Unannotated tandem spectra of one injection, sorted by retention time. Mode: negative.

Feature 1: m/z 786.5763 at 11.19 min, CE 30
S over 50%: 283.264
M 15 to 50%: 152.996, 279.233, 281.248, 419.257, 437.267, 699.497
W up to 15%: 78.959, 89.024, 415.225, 417.241, 435.252, 560.506, 740.570

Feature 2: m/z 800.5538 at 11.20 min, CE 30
S over 50%: 277.217
M 15 to 50%: 255.233, 279.233
W up to 15%: 152.996, 172.958, 247.156, 253.217, 281.249, 297.279, 480.310, 516.896, 591.284, 622.304, 740.525

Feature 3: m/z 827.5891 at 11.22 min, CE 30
S over 50%: 279.233, 280.236
W up to 15%: 168.043, 277.218, 278.220, 281.248, 282.252, 504.310, 505.313, 767.542

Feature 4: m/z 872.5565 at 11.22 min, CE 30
S over 50%: 112.985
W up to 15%: 84.892, 89.024, 113.989, 114.989, 259.110, 279.233, 283.262, 680.250, 734.193

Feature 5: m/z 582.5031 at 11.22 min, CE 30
S over 50%: 283.264, 284.267, 297.243, 298.246, 506.486, 536.494
M 15 to 50%: 193.177, 284.284, 311.315, 319.006, 321.750, 406.467, 430.183, 478.243

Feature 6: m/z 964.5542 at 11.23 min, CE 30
S over 50%: 112.985
W up to 15%: 145.003, 149.846, 281.249, 697.125, 737.474

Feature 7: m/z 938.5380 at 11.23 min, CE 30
S over 50%: 112.985
M 15 to 50%: 148.828, 148.839
W up to 15%: 117.935, 148.809, 148.818, 148.849, 148.857, 148.887, 260.120, 316.162, 335.839

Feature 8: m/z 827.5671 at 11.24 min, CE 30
S over 50%: 279.233, 280.236
W up to 15%: 277.218, 278.221, 281.248, 282.252, 504.310, 505.313, 767.543

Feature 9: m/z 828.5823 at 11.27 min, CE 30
S over 50%: 279.234, 281.248
W up to 15%: 168.043, 224.070, 504.311, 506.326, 768.556

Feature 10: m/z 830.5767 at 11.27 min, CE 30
S over 50%: 279.233, 280.236, 281.248, 282.252
M 15 to 50%: 283.255, 770.561
W up to 15%: 168.043, 224.069, 505.313, 506.319, 507.329, 508.331

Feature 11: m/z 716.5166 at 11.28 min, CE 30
S over 50%: 279.233, 280.236
M 15 to 50%: 255.233, 256.236, 281.239
W up to 15%: 140.012, 196.037, 257.239, 453.282, 454.286

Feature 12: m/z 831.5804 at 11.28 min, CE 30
S over 50%: 279.233, 280.236, 281.248, 282.253, 283.255
M 15 to 50%: 281.238, 284.258, 771.565
W up to 15%: 168.043, 224.069, 505.313, 506.314, 507.323, 508.332

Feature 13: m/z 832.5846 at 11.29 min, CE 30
S over 50%: 279.233, 280.236, 282.254, 283.255
M 15 to 50%: 281.238, 281.249, 284.258, 772.568
W up to 15%: 285.260, 507.334, 510.336, 648.680, 684.028, 771.565

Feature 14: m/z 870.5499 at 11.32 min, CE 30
S over 50%: 112.985
W up to 15%: 255.233, 279.232

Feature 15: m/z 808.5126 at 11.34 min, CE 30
S over 50%: 279.233, 281.248
M 15 to 50%: 277.217, 283.264
W up to 15%: 140.011, 196.038, 478.295, 740.523

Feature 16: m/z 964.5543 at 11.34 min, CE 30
S over 50%: 112.985
W up to 15%: 78.024, 272.715, 279.232, 281.249, 309.823, 548.787, 641.496

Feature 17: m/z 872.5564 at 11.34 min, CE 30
S over 50%: 112.985
W up to 15%: 89.024, 113.989, 114.990, 240.867, 279.232, 279.316, 309.938, 340.986, 342.956, 387.319, 637.226

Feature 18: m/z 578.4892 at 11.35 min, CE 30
S over 50%: 283.264, 284.268
M 15 to 50%: 148.817, 148.827, 148.837, 148.846, 148.865, 281.249, 282.251, 293.212, 294.216, 311.223, 312.227, 313.239

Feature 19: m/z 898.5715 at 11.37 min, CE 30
S over 50%: 112.985
W up to 15%: 113.988, 114.990, 186.939, 279.234, 280.236, 444.816, 445.798, 452.668, 522.774, 533.169, 538.368, 729.983, 746.644

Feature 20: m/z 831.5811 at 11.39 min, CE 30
S over 50%: 279.233, 280.236, 281.249, 282.253, 283.255
M 15 to 50%: 281.238, 771.564
W up to 15%: 168.043, 278.221, 284.257, 506.316, 507.325, 508.332, 770.561

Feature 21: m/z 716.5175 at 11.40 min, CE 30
S over 50%: 281.249
M 15 to 50%: 255.233
W up to 15%: 140.012, 279.233, 280.237, 452.278, 716.524

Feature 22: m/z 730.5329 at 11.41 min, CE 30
S over 50%: 279.233, 280.236
M 15 to 50%: 269.249, 270.252, 281.239
W up to 15%: 126.138, 140.011, 271.255, 373.203, 383.106

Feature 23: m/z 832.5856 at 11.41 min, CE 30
S over 50%: 279.233, 280.236, 281.239, 282.253, 283.256
M 15 to 50%: 148.816, 148.824, 148.835, 148.843, 148.853, 281.249, 284.257, 772.568
W up to 15%: 324.347

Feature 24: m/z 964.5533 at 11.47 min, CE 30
S over 50%: 112.985
W up to 15%: 196.937, 281.249, 474.540, 549.769

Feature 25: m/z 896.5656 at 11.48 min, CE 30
S over 50%: 112.985
W up to 15%: 279.233, 281.248

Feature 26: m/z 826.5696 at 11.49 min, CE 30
S over 50%: 279.233
W up to 15%: 277.217, 281.249, 504.310, 766.540

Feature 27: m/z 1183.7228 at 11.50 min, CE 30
S over 50%: 152.996, 279.233
M 15 to 50%: 277.217, 415.227, 433.236
W up to 15%: 78.959, 171.006, 289.217, 371.075, 406.397, 413.211, 431.222, 693.448, 695.468

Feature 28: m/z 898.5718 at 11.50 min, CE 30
S over 50%: 112.985
W up to 15%: 113.988, 211.862, 281.249, 311.719, 533.709, 595.955, 875.741

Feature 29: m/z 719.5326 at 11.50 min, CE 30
S over 50%: 281.249, 282.252, 283.255
M 15 to 50%: 255.233, 256.236, 257.239, 284.257
W up to 15%: 140.011, 258.242, 299.729, 454.283, 465.767, 642.144, 719.537

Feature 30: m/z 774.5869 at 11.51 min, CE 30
S over 50%: 714.564
M 15 to 50%: 168.043
W up to 15%: 78.959, 169.047, 713.560

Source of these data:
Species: Helicoverpa armigera
Acquired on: Thermo Fusion Tribrid Orbitrap
Medium: artificial diet
Treatment: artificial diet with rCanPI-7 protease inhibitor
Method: negative mode
Material: whole larvae
Time: early response (0.5-6 h)
This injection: sample source: Early
Dataset: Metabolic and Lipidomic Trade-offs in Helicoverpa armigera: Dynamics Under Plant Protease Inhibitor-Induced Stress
